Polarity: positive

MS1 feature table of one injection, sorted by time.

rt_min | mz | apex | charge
16.69 | 605.578 | 5.6e1 | -
16.69 | 556.578 | 2.7e1 | -
16.69 | 539.529 | 2.6e1 | -
16.69 | 654.582 | 2.6e1 | -
16.69 | 742.721 | 2.0e1 | -
16.70 | 567.564 | 4.3e1 | -
16.70 | 659.611 | 4.0e1 | -
16.70 | 586.537 | 3.5e1 | -
16.70 | 670.621 | 3.3e1 | -
16.70 | 229.138 | 3.3e1 | -
16.70 | 675.654 | 3.1e1 | -
16.70 | 514.529 | 2.3e1 | -
16.71 | 660.635 | 6.5e1 | -
16.71 | 637.633 | 4.7e1 | -
16.71 | 672.628 | 4.2e1 | -
16.71 | 718.706 | 4.2e1 | -
16.71 | 704.677 | 3.9e1 | -
16.71 | 158.965 | 3.9e1 | -
16.71 | 589.534 | 3.5e1 | -
16.71 | 539.541 | 2.8e1 | -
16.71 | 770.724 | 2.2e1 | -
16.72 | 609.610 | 4.3e1 | -
16.72 | 629.559 | 4.1e1 | -
16.72 | 588.536 | 3.6e1 | -
16.72 | 689.651 | 3.0e1 | -
16.72 | 146.980 | 2.4e1 | -
16.72 | 521.469 | 2.0e1 | -
16.73 | 592.580 | 7.8e1 | -
16.73 | 624.630 | 5.9e1 | -
16.73 | 629.572 | 4.1e1 | -
16.73 | 615.550 | 3.6e1 | -
16.73 | 560.515 | 3.6e1 | -
16.73 | 583.594 | 3.3e1 | -
16.73 | 498.504 | 2.7e1 | -
16.73 | 618.594 | 7.3e1 | -
16.73 | 650.648 | 6.0e1 | -
16.73 | 621.601 | 5.2e1 | -
16.73 | 595.594 | 5.1e1 | -
16.73 | 616.574 | 5.0e1 | -
16.73 | 579.556 | 4.8e1 | -
16.73 | 536.509 | 4.4e1 | -
16.73 | 672.641 | 4.1e1 | -
16.73 | 567.554 | 3.9e1 | -
16.73 | 556.566 | 3.3e1 | -
16.73 | 102.128 | 3.0e1 | -
16.73 | 520.480 | 2.4e1 | -
16.73 | 712.668 | 2.2e1 | -
16.73 | 743.699 | 2.0e1 | -
16.74 | 634.625 | 7.3e1 | -
16.74 | 610.614 | 7.2e1 | -
16.74 | 690.679 | 5.6e1 | -
16.74 | 661.634 | 3.6e1 | -
16.74 | 716.701 | 3.1e1 | -
16.74 | 728.694 | 2.9e1 | -
16.74 | 669.598 | 2.8e1 | -
16.75 | 648.636 | 6.9e1 | -
16.75 | 666.674 | 5.4e1 | -
16.75 | 623.624 | 4.6e1 | -
16.75 | 663.643 | 3.9e1 | -
16.75 | 512.515 | 3.8e1 | -
16.75 | 656.590 | 3.6e1 | -
16.75 | 553.551 | 3.6e1 | -
16.75 | 611.625 | 3.1e1 | -
16.76 | 634.615 | 7.5e1 | -
16.76 | 633.598 | 5.2e1 | -
16.76 | 593.564 | 5.0e1 | -
16.76 | 617.575 | 4.9e1 | -
16.76 | 601.532 | 3.6e1 | -
16.76 | 687.655 | 3.5e1 | -
16.76 | 614.544 | 3.5e1 | -
16.76 | 586.531 | 3.3e1 | -
16.76 | 546.499 | 3.1e1 | -
16.76 | 707.677 | 2.8e1 | -
16.76 | 655.588 | 2.7e1 | -
16.77 | 646.611 | 6.0e1 | -
16.77 | 590.559 | 6.0e1 | -
16.77 | 678.678 | 5.7e1 | -
16.77 | 680.684 | 4.0e1 | -
16.77 | 129.987 | 3.9e1 | -
16.77 | 548.518 | 3.7e1 | -
16.77 | 700.667 | 3.4e1 | -
16.77 | 496.478 | 2.9e1 | -
16.77 | 587.522 | 2.6e1 | -
16.77 | 399.304 | 2.5e1 | -
16.78 | 524.508 | 4.6e1 | -
16.78 | 522.489 | 3.4e1 | -
16.78 | 506.457 | 2.3e1 | -
16.78 | 572.506 | 2.2e1 | -
16.78 | 542.566 | 2.2e1 | -
16.79 | 541.124 | 6.7e1 | 1
16.79 | 658.606 | 4.6e1 | -
16.79 | 626.644 | 3.3e1 | -
16.79 | 226.949 | 5.4e1 | -
16.79 | 541.114 | 5.4e1 | -
16.79 | 652.659 | 5.4e1 | -
16.79 | 607.589 | 5.0e1 | -
16.79 | 273.166 | 4.5e1 | -
16.79 | 672.629 | 4.3e1 | -
16.79 | 730.711 | 2.9e1 | -
16.79 | 543.111 | 2.6e1 | -
16.79 | 555.568 | 2.0e1 | -
16.80 | 624.627 | 5.3e1 | -
16.80 | 526.525 | 4.4e1 | -
16.80 | 534.492 | 3.8e1 | -
16.80 | 641.574 | 3.6e1 | -
16.80 | 640.641 | 3.4e1 | -
16.80 | 615.563 | 3.3e1 | -
16.80 | 537.516 | 3.2e1 | -
16.80 | 583.599 | 2.9e1 | -
16.80 | 765.484 | 2.5e1 | -
16.80 | 612.532 | 2.3e1 | -
16.80 | 525.522 | 2.2e1 | -
16.81 | 580.581 | 8.1e1 | -
16.81 | 603.554 | 4.0e1 | -
16.81 | 569.576 | 3.1e1 | -
16.81 | 537.503 | 2.9e1 | -
16.82 | 678.665 | 5.1e1 | -
16.82 | 651.654 | 4.3e1 | -
16.82 | 560.504 | 3.9e1 | -
16.82 | 684.625 | 2.6e1 | -
16.82 | 528.549 | 2.3e1 | -
16.83 | 562.528 | 4.8e1 | -
16.83 | 654.603 | 4.6e1 | -
16.83 | 609.609 | 4.6e1 | -
16.84 | 620.598 | 8.9e1 | -
16.84 | 591.561 | 5.1e1 | -
16.84 | 660.645 | 5.1e1 | -
16.84 | 635.605 | 5.0e1 | -
16.84 | 526.534 | 4.2e1 | -
16.84 | 714.689 | 3.3e1 | -
16.84 | 487.361 | 2.1e1 | -
16.84 | 596.600 | 6.9e1 | 1
16.84 | 522.498 | 4.2e1 | -
16.84 | 441.293 | 3.8e1 | -
16.84 | 600.528 | 3.5e1 | -
16.84 | 745.661 | 2.5e1 | -
16.84 | 102.090 | 2.4e1 | -
16.84 | 571.482 | 2.1e1 | -
16.85 | 688.655 | 5.3e1 | -
16.85 | 649.637 | 4.9e1 | -
16.85 | 551.527 | 4.4e1 | -
16.85 | 427.286 | 4.4e1 | -
16.85 | 642.594 | 3.8e1 | -
16.85 | 614.559 | 3.3e1 | -
16.85 | 570.585 | 3.2e1 | -
16.85 | 146.980 | 2.7e1 | -
16.85 | 740.691 | 2.5e1 | -
16.85 | 102.129 | 2.5e1 | -
16.85 | 545.464 | 2.3e1 | -
16.86 | 602.557 | 5.4e1 | -
16.86 | 588.539 | 4.8e1 | -
16.86 | 540.535 | 4.6e1 | -
16.86 | 229.142 | 3.5e1 | -
16.86 | 215.123 | 3.4e1 | -
16.86 | 539.520 | 2.7e1 | -
16.87 | 650.643 | 7.5e1 | -
16.87 | 624.636 | 6.3e1 | -
16.87 | 633.609 | 5.4e1 | -
16.87 | 595.588 | 5.2e1 | -
16.87 | 549.510 | 3.5e1 | -
16.87 | 673.622 | 3.2e1 | -
16.87 | 559.492 | 2.6e1 | -
16.87 | 399.309 | 2.2e1 | -
16.87 | 542.551 | 2.1e1 | -
16.88 | 574.527 | 4.3e1 | -
16.88 | 586.518 | 2.9e1 | -
16.88 | 506.463 | 2.1e1 | -
16.89 | 592.572 | 7.6e1 | -
16.89 | 662.651 | 6.7e1 | 1
16.89 | 265.961 | 5.8e1 | -
16.89 | 647.618 | 5.2e1 | -
16.89 | 666.676 | 4.8e1 | -
16.89 | 674.654 | 4.7e1 | -
16.89 | 548.511 | 4.3e1 | -
16.89 | 526.520 | 3.6e1 | -
16.89 | 659.607 | 3.5e1 | -
16.89 | 587.520 | 3.2e1 | -
16.89 | 520.476 | 3.0e1 | -
16.89 | 498.499 | 2.3e1 | -
16.90 | 632.600 | 7.5e1 | -
16.90 | 576.544 | 6.1e1 | -
16.90 | 524.516 | 5.5e1 | -
16.90 | 550.523 | 5.4e1 | -
16.90 | 540.543 | 4.1e1 | -
16.90 | 546.501 | 3.6e1 | -
16.90 | 665.668 | 3.5e1 | -
16.90 | 304.971 | 3.0e1 | -
16.90 | 710.651 | 2.7e1 | -
16.90 | 648.627 | 7.1e1 | -
16.90 | 630.587 | 6.6e1 | 1
16.90 | 226.953 | 6.6e1 | -
16.90 | 603.551 | 4.9e1 | -
16.90 | 692.688 | 4.5e1 | -
16.90 | 579.554 | 4.2e1 | -
16.90 | 575.528 | 3.7e1 | -
16.90 | 684.639 | 3.6e1 | -
16.90 | 706.693 | 3.6e1 | -
16.90 | 430.911 | 3.1e1 | -
16.90 | 627.553 | 2.8e1 | -
16.90 | 532.474 | 2.4e1 | -
16.91 | 594.589 | 9.3e1 | -
16.91 | 582.587 | 6.3e1 | -
16.91 | 593.569 | 5.2e1 | -
16.91 | 688.669 | 5.0e1 | -
16.91 | 579.566 | 4.5e1 | -
16.91 | 536.522 | 4.4e1 | -
16.91 | 605.573 | 4.4e1 | -
16.91 | 158.963 | 4.2e1 | -
16.91 | 686.649 | 3.6e1 | -
16.91 | 537.505 | 3.2e1 | -
16.91 | 519.460 | 2.5e1 | -
16.91 | 520.486 | 2.4e1 | -
16.91 | 301.150 | 2.2e1 | -
16.92 | 616.577 | 6.2e1 | -
16.92 | 658.617 | 5.3e1 | -
16.92 | 672.633 | 4.4e1 | -
16.92 | 600.545 | 3.1e1 | -
16.92 | 102.127 | 2.6e1 | -
16.92 | 643.574 | 2.5e1 | -
16.92 | 729.640 | 2.4e1 | -
16.92 | 558.494 | 2.4e1 | -
16.93 | 580.573 | 8.7e1 | -
16.93 | 622.620 | 8.6e1 | -
16.93 | 664.661 | 6.5e1 | -
16.93 | 646.622 | 6.4e1 | -
16.93 | 601.535 | 4.2e1 | -
16.93 | 560.509 | 3.8e1 | -
16.93 | 129.987 | 3.8e1 | -
16.93 | 671.601 | 3.2e1 | -
16.93 | 718.712 | 3.1e1 | -
16.93 | 539.533 | 3.1e1 | -
16.93 | 556.570 | 2.7e1 | -
16.93 | 484.488 | 2.2e1 | -
16.94 | 607.585 | 5.4e1 | -
16.94 | 638.643 | 4.6e1 | -
16.94 | 593.580 | 3.9e1 | -
16.94 | 642.581 | 3.7e1 | -
16.94 | 512.510 | 2.3e1 | -
16.95 | 144.983 | 5.6e1 | -
16.95 | 609.595 | 5.0e1 | -
16.95 | 655.581 | 3.0e1 | -
16.95 | 931.504 | 2.9e1 | -
16.95 | 597.614 | 2.7e1 | -
16.95 | 694.719 | 2.5e1 | -
16.95 | 555.447 | 2.1e1 | -
16.96 | 952.589 | 4.4e1 | 1
16.98 | 193.157 | 4.8e1 | -
16.98 | 1127.497 | 2.6e1 | -
16.99 | 376.320 | 9.3e1 | -
16.99 | 392.308 | 7.6e1 | -
16.99 | 240.231 | 7.5e1 | -
16.99 | 254.247 | 7.5e1 | -
16.99 | 342.418 | 7.4e1 | -
16.99 | 282.280 | 6.4e1 | -
16.99 | 341.800 | 6.3e1 | -
16.99 | 212.200 | 5.8e1 | -
16.99 | 390.295 | 5.6e1 | -
16.99 | 975.543 | 4.0e1 | -
16.99 | 1127.474 | 3.2e1 | 1
16.99 | 391.288 | 2.9e1 | -
16.99 | 384.348 | 2.8e1 | -
16.99 | 296.294 | 2.8e1 | -
16.99 | 184.171 | 2.4e1 | -
17.00 | 284.183 | 9.1e1 | -
17.00 | 268.263 | 8.9e1 | -
17.00 | 1274.916 | 6.7e1 | -
17.00 | 337.842 | 5.9e1 | -
17.00 | 175.148 | 4.0e1 | -
17.00 | 336.328 | 3.7e1 | -
17.00 | 635.616 | 3.0e1 | -
17.00 | 1034.982 | 2.5e1 | -
17.01 | 650.655 | 8.6e1 | -
17.01 | 226.176 | 4.8e1 | -
17.01 | 209.154 | 3.2e1 | -
17.01 | 173.130 | 2.1e1 | -
17.02 | 1067.562 | 2.9e1 | -
17.02 | 593.385 | 2.8e1 | -
17.03 | 1027.547 | 9.3e1 | -
17.03 | 1066.575 | 3.8e1 | -
17.03 | 182.190 | 3.4e1 | -
17.03 | 569.587 | 2.5e1 | -
17.03 | 967.529 | 2.3e1 | -
17.04 | 545.470 | 2.2e1 | -
17.05 | 652.672 | 5.8e1 | 1
17.05 | 588.542 | 5.5e1 | -
17.05 | 730.693 | 4.4e1 | -
17.05 | 510.490 | 4.3e1 | -
17.05 | 928.546 | 3.4e1 | -
17.05 | 695.618 | 2.8e1 | -
17.05 | 533.471 | 2.2e1 | -
17.06 | 853.447 | 7.9e1 | 1
17.06 | 636.640 | 7.6e1 | -
17.06 | 651.643 | 5.6e1 | -
17.06 | 563.527 | 4.5e1 | -
17.06 | 661.649 | 3.7e1 | -
17.06 | 712.663 | 3.2e1 | -
17.06 | 544.475 | 2.6e1 | -
17.06 | 789.506 | 2.3e1 | -
17.06 | 664.668 | 8.0e1 | -
17.06 | 646.613 | 7.8e1 | -
17.06 | 628.569 | 4.9e1 | -
17.06 | 684.642 | 4.7e1 | -
17.06 | 560.504 | 4.5e1 | -
17.06 | 714.666 | 3.9e1 | -
17.06 | 304.975 | 2.1e1 | -
17.07 | 413.268 | 7.3e1 | -
17.07 | 520.474 | 4.0e1 | -
17.08 | 636.627 | 7.9e1 | -
17.08 | 619.592 | 6.0e1 | -
17.08 | 579.557 | 6.0e1 | -
17.08 | 368.387 | 6.0e1 | -
17.08 | 524.518 | 5.3e1 | -
17.08 | 700.665 | 4.8e1 | -
17.08 | 637.639 | 4.8e1 | -
17.08 | 534.495 | 4.4e1 | -
17.08 | 854.467 | 3.6e1 | -
17.08 | 496.482 | 3.3e1 | -
17.08 | 531.391 | 3.3e1 | -
17.09 | 538.535 | 6.2e1 | -
17.09 | 593.575 | 6.0e1 | -
17.09 | 708.711 | 4.8e1 | -
17.09 | 273.165 | 4.6e1 | -
17.09 | 955.584 | 4.3e1 | -
17.09 | 732.703 | 3.8e1 | -
17.09 | 598.614 | 3.5e1 | -
17.09 | 569.580 | 3.4e1 | -
17.09 | 736.539 | 2.9e1 | 1
17.09 | 498.507 | 2.6e1 | -
17.09 | 749.528 | 2.4e1 | -
17.10 | 694.501 | 7.8e1 | -
17.10 | 638.653 | 7.5e1 | -
17.10 | 631.588 | 4.9e1 | -
17.10 | 686.648 | 4.8e1 | -
17.10 | 673.639 | 4.7e1 | -
17.10 | 747.526 | 4.2e1 | -
17.10 | 695.515 | 3.7e1 | -
17.10 | 726.678 | 2.7e1 | -
17.11 | 694.491 | 7.4e1 | 1
17.11 | 635.622 | 7.2e1 | -
17.11 | 591.556 | 5.8e1 | -
17.11 | 742.497 | 5.1e1 | -
17.11 | 743.494 | 4.7e1 | -
17.11 | 565.545 | 4.7e1 | -
17.11 | 600.545 | 4.3e1 | -
17.11 | 714.685 | 4.2e1 | -
17.11 | 551.528 | 3.3e1 | -
17.11 | 639.558 | 2.9e1 | -
17.11 | 556.581 | 2.7e1 | -
17.11 | 525.517 | 2.7e1 | -
17.11 | 511.502 | 2.1e1 | -
17.12 | 265.959 | 7.1e1 | -
17.12 | 554.567 | 7.0e1 | -
17.12 | 672.625 | 5.9e1 | -
17.12 | 536.518 | 4.9e1 | -
17.12 | 583.593 | 4.4e1 | -
17.12 | 687.449 | 4.2e1 | -
17.12 | 584.602 | 4.2e1 | -
17.12 | 555.561 | 3.5e1 | -
17.12 | 604.571 | 8.3e1 | -
17.12 | 623.627 | 6.6e1 | -
17.12 | 680.693 | 4.5e1 | -
17.12 | 534.502 | 4.3e1 | -
17.12 | 573.500 | 3.5e1 | -
17.12 | 742.709 | 2.8e1 | -
17.12 | 686.201 | 2.7e1 | -
17.12 | 469.929 | 2.4e1 | -
17.13 | 716.687 | 5.4e1 | -
17.13 | 641.576 | 4.9e1 | -
17.13 | 512.505 | 3.8e1 | -
17.13 | 697.654 | 2.8e1 | -
17.13 | 217.106 | 2.4e1 | -
17.13 | 689.158 | 2.4e1 | -
17.13 | 541.554 | 2.3e1 | -
17.14 | 526.526 | 5.8e1 | -
17.14 | 560.511 | 5.3e1 | -
17.14 | 682.625 | 5.1e1 | -
17.14 | 522.494 | 4.7e1 | -
17.14 | 575.524 | 4.6e1 | -
17.14 | 561.506 | 3.8e1 | -
17.14 | 668.604 | 3.6e1 | -
17.14 | 673.616 | 3.6e1 | -
17.14 | 547.488 | 3.4e1 | -
17.14 | 571.474 | 2.2e1 | -
17.15 | 596.607 | 9.1e1 | -
17.15 | 663.646 | 5.6e1 | -
17.15 | 645.601 | 5.6e1 | -
17.15 | 510.495 | 4.2e1 | -
17.15 | 640.674 | 3.4e1 | -
17.15 | 726.668 | 3.2e1 | -
17.15 | 667.589 | 2.7e1 | -
17.16 | 674.638 | 7.8e1 | -
17.16 | 631.581 | 6.1e1 | -
17.16 | 677.647 | 5.3e1 | -
17.16 | 722.700 | 4.6e1 | -
17.16 | 615.551 | 3.8e1 | -
17.16 | 691.686 | 3.6e1 | -
17.16 | 752.505 | 3.3e1 | -
17.16 | 719.707 | 3.0e1 | -
17.16 | 699.642 | 2.8e1 | -
17.17 | 552.544 | 8.7e1 | -
